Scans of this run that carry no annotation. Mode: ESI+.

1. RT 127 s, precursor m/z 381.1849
#m/z	Rel. Int.
112.9969	7
115.0093	9
127.0080	8
129.0242	7
192.0231	8
198.8910	7
205.0703	13
224.0948	8
233.0152	9
233.0702	100
234.0736	17
235.0758	7
241.0745	7
250.0467	7
251.0808	24
252.0774	7
253.0834	11
273.8882	7
340.2090	7
355.1890	7
356.7457	7
363.3095	7

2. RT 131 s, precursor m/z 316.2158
#m/z	Rel. Int.
102.0890	5
105.0331	8
115.0371	5
149.0604	10
150.0634	6
171.0998	100
228.0137	5
269.8759	6
316.2161	10

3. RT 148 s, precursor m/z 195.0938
#m/z	Rel. Int.
105.0300	10
113.9373	7
133.0884	6
141.9751	5
152.0646	6
156.9701	6
178.0651	10
195.0915	100

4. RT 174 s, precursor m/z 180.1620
#m/z	Rel. Int.
100.9928	6
101.0498	5
101.0958	6
107.0698	60
108.0733	6
110.0490	6
119.0027	5
119.0542	11
126.0442	40
128.0588	19
131.0358	5
132.0582	5
141.0676	7
145.0184	9
145.1217	6
146.0220	5
154.0749	40
157.0504	7
163.0292	14
163.1330	100
164.1356	12
175.0640	15

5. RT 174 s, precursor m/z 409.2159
#m/z	Rel. Int.
111.0127	4
113.0286	6
123.9570	3
127.0416	3
129.0209	7
142.9765	3
149.0470	7
157.0549	10
175.0632	14
185.1173	5
193.0730	5
201.0775	6
219.0874	6
237.0966	7
247.0854	100
248.0894	15
249.0912	5
265.0955	37
266.0971	5
268.0694	4
363.2033	13
364.2056	5

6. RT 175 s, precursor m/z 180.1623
#m/z	Rel. Int.
101.0957	14
104.0272	4
107.0705	88
108.0717	8
113.0338	4
119.0538	9
125.0350	4
126.0440	13
128.0603	11
129.0238	7
134.0396	5
141.0667	9
145.0192	8
147.0299	7
149.0498	5
153.0665	5
154.0746	39
160.0890	5
163.0266	21
163.1317	100
164.1378	15
167.0557	4

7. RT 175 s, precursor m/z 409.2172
#m/z	Rel. Int.
111.0093	8
113.0286	9
131.0380	19
147.0306	8
149.0501	10
157.0530	6
169.0402	5
171.0130	5
175.0623	11
179.9270	5
185.1180	8
193.0809	5
201.0778	8
219.0908	6
237.0972	5
247.0843	100
248.0879	20
265.0949	54
266.1011	5
313.1176	5
363.2049	17
364.2059	8

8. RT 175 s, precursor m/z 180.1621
#m/z	Rel. Int.
101.0443	7
101.0956	10
107.0705	58
108.0759	8
111.0119	4
119.0537	8
126.0430	14
128.0565	6
131.0376	5
132.0633	4
142.0699	3
143.0027	4
145.0195	9
149.0518	5
154.0748	23
157.0505	6
160.0933	7
163.0262	14
163.1332	100
164.1344	8
165.1395	4
175.0641	7

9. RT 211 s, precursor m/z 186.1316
#m/z	Rel. Int.
96.9608	49
99.0592	63
100.9340	93
105.9350	37
118.9465	49
123.0785	40
127.0972	88
128.0229	44
128.9491	51
135.9500	53
141.9572	56
143.9960	65
145.1062	49
145.9337	42
146.1006	51
163.1167	100
163.9346	77
164.1138	53
167.0867	47
169.9774	47

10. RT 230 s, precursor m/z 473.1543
#m/z	Rel. Int.
105.0335	15
117.0041	7
160.9898	18
177.0938	10
179.0007	17
197.0136	18
215.0246	43
217.0853	8
232.0848	7
277.0398	8
277.1821	7
279.0525	52
279.1865	8
280.0608	6
288.0642	9
296.0588	8
297.0656	100
298.0684	16
299.0618	8
301.0527	8
315.0765	28
445.1480	13

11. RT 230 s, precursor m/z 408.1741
#m/z	Rel. Int.
105.0339	4
160.9918	3
217.0842	100
218.0872	3
223.0812	6
232.0880	3
269.0706	5
311.1223	35
373.0955	6

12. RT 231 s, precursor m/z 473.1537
#m/z	Rel. Int.
139.0107	6
160.9898	20
179.0037	7
195.1045	6
197.0104	18
215.0187	14
220.0331	6
279.0533	41
280.0674	7
288.0471	6
297.0633	100
298.0682	16
300.9863	4
315.0781	5
316.0826	5
347.0012	6
348.1094	6
375.1560	8
377.1727	7
446.1507	7
473.1484	5

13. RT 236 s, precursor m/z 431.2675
#m/z	Rel. Int.
149.0545	7
217.0841	8
220.0363	7
227.1239	100
228.1305	13
233.9482	7
235.0808	7
237.1064	16
239.1158	5
255.0835	7
255.1216	5
327.1650	7
370.0027	7

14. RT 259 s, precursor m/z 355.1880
#m/z	Rel. Int.
135.1122	6
168.9344	7
189.0870	100
190.0876	15
191.0932	8
207.0957	16
227.1261	7
245.1448	8
259.1095	11
262.1522	7
268.0403	7
273.1355	9
294.0268	12
299.1970	6
313.1944	10
330.0371	6
331.2112	5
349.2179	24
350.2255	8
355.1827	7

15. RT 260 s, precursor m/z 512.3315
#m/z	Rel. Int.
149.0641	5
183.0677	11
201.0805	19
202.0863	5
219.0893	19
220.0957	9
237.1026	17
239.1031	5
255.1118	4
327.1835	13
327.2403	5
345.1948	19
346.1906	4
349.1948	5
359.2626	5
363.2050	100
364.2103	15
365.2060	6
381.2162	7
471.2953	7
489.3105	12
490.3102	7

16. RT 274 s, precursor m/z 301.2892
#m/z	Rel. Int.
89.0632	7
101.9532	6
149.0982	6
219.0918	8
236.8858	6
240.2311	100
241.2343	12
243.1092	6
258.2447	5
272.2984	8
278.8761	6
279.1219	9
285.9447	7
301.2870	22

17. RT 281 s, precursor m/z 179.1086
#m/z	Rel. Int.
97.9908	10
98.9919	7
101.9481	4
105.0350	5
105.0701	9
107.0871	7
115.0542	6
123.0442	17
125.0619	7
140.9537	6
161.0968	24
162.0976	6
163.1314	5
165.0601	6
179.1062	100

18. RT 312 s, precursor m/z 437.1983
#m/z	Rel. Int.
94.0429	5
119.0854	5
136.0845	5
167.0507	5
200.9207	5
259.1767	5
304.0864	5
362.8515	5
415.0722	5
416.8253	5
437.1937	100

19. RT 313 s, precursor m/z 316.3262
#m/z	Rel. Int.
105.0346	100
105.9728	49
106.0854	55
108.0872	40
149.0623	70
150.0634	66
207.9446	51
233.1520	47
234.9588	40
267.9785	45
282.2026	43
282.8810	40
296.8974	45
298.9323	45
314.0474	43

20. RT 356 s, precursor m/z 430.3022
#m/z	Rel. Int.
138.0888	63
141.0893	47
182.1157	100
183.1165	39
196.0935	39
197.0988	35
232.8518	53
280.8185	39
288.1284	47
367.1838	39
386.1490	45
388.1598	39
390.1992	41
392.1772	41
407.1304	35
408.2166	57
409.2174	51
427.3472	41

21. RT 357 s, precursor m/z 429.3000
#m/z	Rel. Int.
119.0853	59
138.0876	59
158.9567	62
182.1193	100
183.1172	44
200.0115	59
347.1291	44
349.1725	56
368.8369	62
386.1683	56
387.1848	56
405.7817	65
408.2132	53
409.2091	62

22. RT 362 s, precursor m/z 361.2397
#m/z	Rel. Int.
105.0325	5
158.9241	7
163.0764	18
184.1789	6
246.2980	6
249.1047	7
301.7577	6
345.2740	7
346.4054	6
361.2375	100

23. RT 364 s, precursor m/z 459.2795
#m/z	Rel. Int.
101.0958	8
105.0701	8
107.0483	12
133.0645	7
135.0789	23
145.0978	7
173.0974	14
175.1089	7
191.1061	100
192.1094	16
234.1001	7
235.1316	17
236.1291	7
262.1296	8
267.1361	7
305.8223	9
309.2051	37
323.1622	16
324.1704	12
397.7915	9
416.1598	7
443.2957	7

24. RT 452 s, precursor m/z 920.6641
#m/z	Rel. Int.
194.9565	22
247.9331	17
249.9272	21
250.9113	20
256.9640	20
319.9300	23
321.9307	53
330.0082	17
341.9350	64
362.9305	21
365.1349	18
411.9323	18
413.9467	25
453.9445	20
454.9282	34
565.9645	72
655.9790	21
657.9648	39
677.9722	100
678.9776	27
789.9868	84
790.9887	21

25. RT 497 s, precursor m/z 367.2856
#m/z	Rel. Int.
134.0855	9
161.1293	9
175.1454	8
177.1561	9
211.9079	7
240.8460	7
243.0974	8
249.2581	8
286.8468	9
313.1667	8
345.8832	9
365.1358	100

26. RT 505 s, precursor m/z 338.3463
#m/z	Rel. Int.
95.0831	13
98.1097	13
111.1178	11
133.0839	12
137.1372	12
163.1474	12
165.9297	12
184.1735	16
200.8616	12
212.2036	12
226.2102	16
241.2353	12
300.2504	12
303.2963	8
303.3158	17
319.2764	12
321.3101	51
322.3139	13
336.2059	12
338.3416	100

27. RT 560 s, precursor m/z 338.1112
#m/z	Rel. Int.
151.0981	24
152.1041	41
193.0028	23
271.9379	26
336.2682	16
338.1104	100

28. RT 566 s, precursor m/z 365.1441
#m/z	Rel. Int.
230.9384	100
243.0944	85
315.3138	95

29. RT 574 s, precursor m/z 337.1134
#m/z	Rel. Int.
107.9663	77
171.1301	73
184.8900	100
200.8642	81
305.2105	88
335.2111	96
335.2971	54

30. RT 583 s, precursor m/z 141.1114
#m/z	Rel. Int.
98.0705	6
111.0802	5
112.0870	56
114.0925	6
141.1132	100

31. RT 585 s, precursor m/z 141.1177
#m/z	Rel. Int.
98.0703	21
99.0730	21
112.0871	100
113.0900	31
115.9648	15
126.9767	19

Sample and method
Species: Homo sapiens
Instrument: maXis
Material: skin swab
Data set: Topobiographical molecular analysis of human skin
